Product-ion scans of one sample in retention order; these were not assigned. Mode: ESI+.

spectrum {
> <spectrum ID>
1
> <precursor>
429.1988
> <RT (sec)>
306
#Product m/z,Height
426.753,51
412.364,68
410.237,51
408.248,51
403.205,100
392.263,75
360.219,59
359.135,73
354.129,93
339.109,64
329.229,65
328.164,100
320.705,67
315.162,64
309.167,63
309.129,65
308.842,52
307.678,61
305.170,60
285.080,53
281.169,60
279.187,59
273.714,53
260.837,55
251.079,73
241.101,64
237.113,69
192.182,52
191.127,79
189.053,59
173.137,76
143.108,65
125.031,76
115.077,61
112.019,63
97.897,49
}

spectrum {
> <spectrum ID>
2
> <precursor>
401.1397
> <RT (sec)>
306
#Product m/z,Height
399.245,50
399.234,62
399.179,95
399.020,81
398.187,71
395.137,83
391.231,66
380.162,59
369.903,53
367.232,66
366.238,62
360.944,81
360.200,50
357.157,88
345.224,98
342.132,95
307.217,57
302.163,76
297.971,71
288.190,76
272.063,69
238.168,55
231.780,53
224.083,91
219.127,69
202.115,62
199.136,78
193.130,84
192.105,100
191.036,76
171.139,62
165.127,84
130.848,57
99.040,66
}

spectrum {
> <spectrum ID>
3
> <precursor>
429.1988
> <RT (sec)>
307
#Product m/z,Height
427.223,100
417.313,54
415.270,34
410.156,34
401.134,39
392.160,42
391.239,33
383.678,34
369.195,31
369.169,47
367.969,31
367.309,32
366.154,34
350.051,42
329.247,34
326.001,31
293.147,32
289.170,37
275.164,36
269.137,36
268.266,59
267.155,38
253.117,34
248.051,33
241.148,33
226.110,40
207.174,35
202.147,35
193.166,32
180.984,38
180.080,41
172.105,41
141.092,45
137.062,34
107.084,48
97.099,36
}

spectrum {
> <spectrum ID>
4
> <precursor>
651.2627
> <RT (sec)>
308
#Product m/z,Height
649.365,100
649.280,40
648.420,36
648.335,38
633.379,46
612.606,59
612.257,38
602.721,39
509.284,37
493.235,48
474.248,42
413.273,38
411.273,45
401.225,36
380.197,36
354.197,38
318.172,44
304.961,34
292.166,37
273.171,33
273.108,37
271.155,33
250.811,42
246.155,39
240.110,34
230.090,43
187.082,46
184.951,34
167.031,40
152.119,40
144.933,58
133.081,37
133.008,41
132.071,38
123.083,37
105.071,45
}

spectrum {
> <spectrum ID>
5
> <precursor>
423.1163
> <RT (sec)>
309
#Product m/z,Height
421.255,58
421.216,100
412.210,42
411.773,45
409.294,26
409.261,29
391.916,44
387.261,26
385.239,33
367.301,33
367.217,26
361.193,32
357.237,28
321.664,35
314.996,26
309.195,35
305.163,26
261.181,43
255.087,37
249.115,34
247.171,27
237.144,34
228.267,40
227.204,39
223.133,28
205.060,32
196.081,35
194.127,38
187.147,32
171.140,34
163.019,32
146.097,25
125.058,29
121.101,35
106.049,36
95.051,37
}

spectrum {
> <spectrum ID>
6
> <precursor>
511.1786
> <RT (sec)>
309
#Product m/z,Height
509.371,26
509.314,100
508.812,30
503.319,25
500.795,28
491.363,42
491.257,29
479.248,31
475.388,23
475.341,24
469.156,26
453.097,24
451.089,23
450.111,26
445.239,26
431.948,28
423.212,25
406.267,25
397.229,23
329.225,27
327.112,39
320.163,31
314.787,23
311.186,24
287.056,29
283.804,32
239.158,24
205.123,28
203.124,26
179.103,23
177.114,23
171.139,37
141.094,22
140.964,24
139.075,24
80.107,23
}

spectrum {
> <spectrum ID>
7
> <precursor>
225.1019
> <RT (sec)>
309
#Product m/z,Height
223.133,100
223.101,62
210.915,35
209.181,11
206.173,36
205.160,33
198.078,13
195.173,35
191.179,27
191.146,28
191.080,30
189.165,35
189.088,31
187.150,26
184.965,24
184.100,32
182.959,17
182.158,33
167.105,24
164.144,26
131.014,10
127.943,23
126.959,35
123.014,28
122.166,28
113.136,23
83.075,28
}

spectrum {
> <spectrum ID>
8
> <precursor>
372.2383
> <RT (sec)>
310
#Product m/z,Height
353.220,17
350.673,9
331.136,10
324.153,10
321.264,9
315.201,9
296.746,9
292.204,9
287.106,11
283.057,9
281.252,9
277.208,15
274.165,13
268.028,9
265.210,10
263.240,9
263.150,10
260.866,9
254.225,16
253.219,100
221.025,9
210.127,9
197.088,10
185.051,9
181.136,9
163.108,9
160.193,12
159.094,9
155.108,8
149.132,11
123.063,10
120.100,10
}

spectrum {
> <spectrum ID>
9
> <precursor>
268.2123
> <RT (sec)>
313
#Product m/z,Height
266.187,100
249.121,58
248.998,63
238.245,71
234.229,64
233.115,64
231.139,71
229.122,63
225.013,71
223.128,90
193.124,91
181.115,83
177.170,56
151.043,75
128.852,68
121.053,80
103.001,49
101.057,42
95.072,88
}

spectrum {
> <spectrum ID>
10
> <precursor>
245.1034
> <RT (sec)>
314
#Product m/z,Height
245.102,100
243.098,43
243.049,38
236.109,80
234.973,43
230.029,28
228.102,57
227.171,53
227.105,42
216.021,50
209.147,47
207.169,38
207.108,64
206.104,58
201.163,51
199.108,57
192.886,37
187.147,63
183.072,45
175.154,51
147.112,30
129.925,36
109.062,48
90.991,37
}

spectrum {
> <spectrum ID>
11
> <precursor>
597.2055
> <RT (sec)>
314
#Product m/z,Height
595.336,100
595.119,41
594.400,40
589.307,43
564.373,40
562.369,42
555.284,46
547.289,43
544.853,39
543.339,50
537.327,39
527.960,52
526.434,47
515.067,42
442.221,41
439.196,40
432.205,41
412.440,50
408.256,44
406.212,42
397.241,50
391.235,44
385.262,44
379.214,42
359.222,44
357.162,41
351.199,41
329.189,41
327.660,39
251.078,40
245.138,40
236.097,51
203.127,58
163.111,50
149.098,40
127.078,42
}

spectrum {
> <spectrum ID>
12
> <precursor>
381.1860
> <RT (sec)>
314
#Product m/z,Height
379.251,100
379.212,76
377.258,34
370.240,25
365.263,35
362.284,40
359.724,38
354.163,34
343.274,34
338.304,34
333.158,34
327.231,28
322.915,23
322.132,38
303.961,37
301.161,39
285.104,45
272.149,45
272.057,27
267.211,40
251.022,18
250.115,40
245.151,18
233.970,37
228.126,45
220.135,45
201.098,29
195.112,32
192.141,24
145.069,65
127.955,23
}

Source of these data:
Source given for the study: Homo sapiens
Instrument: maXis
Study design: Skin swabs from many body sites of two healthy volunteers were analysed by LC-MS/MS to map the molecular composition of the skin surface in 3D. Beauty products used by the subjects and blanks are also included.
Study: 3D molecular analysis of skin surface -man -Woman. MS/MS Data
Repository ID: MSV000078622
